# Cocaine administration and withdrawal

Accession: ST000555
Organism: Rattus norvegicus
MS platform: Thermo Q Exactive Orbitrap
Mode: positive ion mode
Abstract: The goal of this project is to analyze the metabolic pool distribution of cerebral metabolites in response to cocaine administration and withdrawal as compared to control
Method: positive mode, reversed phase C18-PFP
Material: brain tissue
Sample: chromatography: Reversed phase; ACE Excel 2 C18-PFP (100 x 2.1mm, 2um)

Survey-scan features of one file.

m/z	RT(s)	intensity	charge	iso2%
952.4	260	4.2e4	-	-
549.9	260	3.8e4	-	-
961.6	260	3.4e4	-	-
784.9	260	3.4e4	-	-
932.6	260	7.3e4	-	-
568.8	260	6.7e4	1	-
995.2	260	6.6e4	-	-
562.6	260	5.5e4	-	-
160.2	260	3.6e4	-	-
228.1	260	3.6e4	-	-
910.7	260	3.5e4	-	-
86.5	260	3.5e4	-	-
883.5	260	2.8e4	-	-
233.1	261	2.7e4	-	-
576.2	261	7.0e4	1	-
903.9	261	6.1e4	-	-
564.6	261	6.0e4	-	-
850.1	261	5.5e4	-	-
583.6	261	4.9e4	1	-
570.5	261	4.8e4	1	-
967.0	261	9.0e4	-	-
242.0	261	7.2e4	-	-
987.6	261	7.1e4	-	-
826.8	261	4.8e4	-	-
841.4	261	4.4e4	-	-
582.5	261	3.6e4	-	-
956.2	261	3.2e4	-	-
980.5	261	3.1e4	-	-
976.6	262	1.2e5	-	-
988.6	262	9.8e4	1	-
957.5	262	6.9e4	-	-
994.5	262	6.7e4	-	-
868.8	262	6.2e4	-	-
977.3	262	6.2e4	-	-
834.3	262	4.9e4	-	-
973.1	262	4.9e4	-	-
916.1	262	4.8e4	-	-
585.2	262	4.3e4	-	-
329.6	262	4.2e4	-	-
873.0	262	4.1e4	-	-
579.2	262	3.7e4	-	-
231.1	262	3.6e4	-	-
95.3	262	9.9e4	-	-
922.1	262	9.3e4	-	-
590.8	262	6.4e4	-	-
929.5	262	6.3e4	1	-
598.2	262	5.4e4	-	-
812.6	262	5.1e4	-	-
926.4	262	4.9e4	-	-
991.6	262	4.9e4	-	-
902.5	262	4.6e4	-	-
838.9	262	4.2e4	-	-
986.0	262	3.9e4	-	-
933.6	262	3.8e4	1	-
944.9	262	2.7e4	-	-
204.9	263	9.6e4	-	-
885.5	263	7.9e4	1	-
928.5	263	5.9e4	-	-
997.8	263	5.1e4	1	-
917.0	263	4.9e4	-	-
927.5	263	4.8e4	-	-
591.8	263	4.6e4	-	-
330.0	263	3.8e4	-	-
935.4	263	3.5e4	-	-
451.8	263	3.1e4	-	-
894.9	263	2.8e4	-	-
995.6	263	8.2e4	1	-
780.0	263	6.6e4	-	-
600.0	263	4.9e4	-	-
926.8	263	4.5e4	-	-
605.4	263	3.8e4	-	-
454.3	263	3.6e4	-	-
990.5	263	2.9e4	-	-
890.1	264	4.4e4	-	-
463.0	264	4.3e4	-	-
464.1	264	3.3e4	-	-
606.3	264	3.2e4	-	-
974.8	264	2.9e4	-	-
901.4	264	2.9e4	-	-
449.8	264	2.8e4	-	-
620.2	264	5.1e4	1	-
892.7	264	5.1e4	-	-
475.0	264	4.8e4	-	-
614.5	264	4.2e4	-	-
948.0	264	4.0e4	-	-
896.6	264	3.5e4	-	-
874.1	264	3.3e4	-	-
469.8	264	3.1e4	-	-
627.6	265	6.3e4	-	-
474.0	265	5.5e4	-	-
781.2	265	5.1e4	-	-
897.5	265	4.9e4	-	-
858.5	265	4.2e4	-	-
608.8	265	3.4e4	-	-
984.0	265	5.0e4	1	-
629.3	265	4.2e4	-	-
874.5	265	4.0e4	1	-
975.6	265	3.9e4	-	-
486.4	265	3.5e4	-	-
476.2	265	3.2e4	-	-
